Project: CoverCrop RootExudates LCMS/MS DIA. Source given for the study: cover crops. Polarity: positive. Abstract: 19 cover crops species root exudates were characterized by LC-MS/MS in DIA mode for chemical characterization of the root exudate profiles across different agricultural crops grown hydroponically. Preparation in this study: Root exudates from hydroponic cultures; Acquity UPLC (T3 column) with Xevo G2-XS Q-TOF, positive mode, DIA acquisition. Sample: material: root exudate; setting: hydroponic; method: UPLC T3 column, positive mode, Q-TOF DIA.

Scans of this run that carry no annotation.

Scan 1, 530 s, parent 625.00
strong (>30%): 511.252 349.236 327.157 405.262 328.301 342.317 414.262 265.108 387.264 201.047 119.086 279.094 128.063 330.315 505.313 447.273 331.189 109.102 549.341 143.085 340.301 317.211 207.067 193.123 593.365
medium (5-30%): 461.285 91.055 123.081

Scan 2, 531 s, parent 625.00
strong (>30%): 511.253 387.267 349.236 327.157 405.262 328.301 265.109 342.316 447.273 505.315 414.261 119.086 279.095 330.316 331.189 201.048 549.342 461.287 128.063 207.067 109.102 340.300 316.302 317.210 143.086 564.350 123.081 403.246

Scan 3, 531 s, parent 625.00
strong (>30%): 387.268 511.253 405.261 328.301 327.158 349.236 342.316 265.107 403.247 505.314
medium (5-30%): 201.048 330.316 549.342 447.273 279.094 317.210 340.301 109.101 461.285 207.066 119.087 149.024 414.262 619.367 123.081 564.346 593.365 316.300

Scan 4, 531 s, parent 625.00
strong (>30%): 387.270 511.252 403.245 405.261
medium (5-30%): 342.316 328.301 265.108 349.235 330.316 505.315 261.185 388.274 327.157 549.340 279.094 201.047 487.321 447.271 207.066 461.287 445.270 317.208 415.263 149.024 449.287 491.299 340.301 433.259

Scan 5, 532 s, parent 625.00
strong (>30%): 387.271 511.253 403.246
medium (5-30%): 261.186 405.262 327.158 388.274 265.108 342.316 349.235 328.302 317.211 330.317 505.313 279.095 549.340 201.047 619.367 207.066 487.322 447.273 135.081 123.081 461.289 391.246 340.301 316.301 149.024

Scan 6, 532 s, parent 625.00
strong (>30%): 387.271 511.253
medium (5-30%): 403.246 327.158 388.275 261.186 342.316 265.108 317.211 505.311 405.260 349.235 328.301 487.320 330.315 201.047 415.263 207.066 447.272 549.341 279.093 316.300 135.081 449.288 128.063 149.024 340.301 619.370

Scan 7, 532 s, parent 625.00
strong (>30%): 387.271 327.157 511.253
medium (5-30%): 403.246 342.316 265.108 317.211 487.320 388.276 349.234 505.315 261.185 279.094 328.301 128.062 405.261 549.341 330.316 415.263 447.273 201.046 461.288 135.080 449.288 207.066 316.301 123.081 91.055

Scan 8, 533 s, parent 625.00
strong (>30%): 387.271 327.157 511.253 317.210 342.316 487.320
medium (5-30%): 265.108 403.246 128.063 349.234 201.047 505.313 328.301 279.094 330.316 405.261 447.273 549.341 388.276 415.260 91.055 461.288 207.066 391.244 123.082 333.148 619.365 115.055

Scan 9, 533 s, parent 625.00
strong (>30%): 327.157 387.271 511.253 283.264 317.210 342.316 487.321 128.062
medium (5-30%): 265.108 505.311 201.047 333.146 349.235 328.300 279.094 330.316 549.343 447.273 461.289 115.055 391.245 437.215 403.245 123.081 449.287 405.261 207.067 91.054

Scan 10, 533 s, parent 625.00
strong (>30%): 283.264 327.158 511.252
medium (5-30%): 387.269 342.316 317.211 487.320 128.063 505.312 402.359 333.148 349.235 330.316 284.267 279.096 201.047 447.271 265.109 391.247 328.301 405.261 115.055 367.154 437.217 461.289 549.341 417.263 123.081

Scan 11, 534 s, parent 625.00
strong (>30%): 283.264 327.157
medium (5-30%): 402.358 284.267 511.254 342.316 367.153 487.320 128.063 505.313 349.236 317.210 201.047 330.316 387.271 461.287 279.094 447.272 328.300 431.291 449.289 109.102 333.146 437.217 115.055 265.109 405.260 417.260

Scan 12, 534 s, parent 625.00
strong (>30%): 283.264
medium (5-30%): 402.358 284.266 327.157 511.253 431.294 367.153 342.316 279.093 487.319 505.315 201.047 330.315 447.273 391.246 349.235 128.062 135.080 405.261 328.300 461.286 549.341 449.286 403.362 109.101 387.269 319.224 361.235
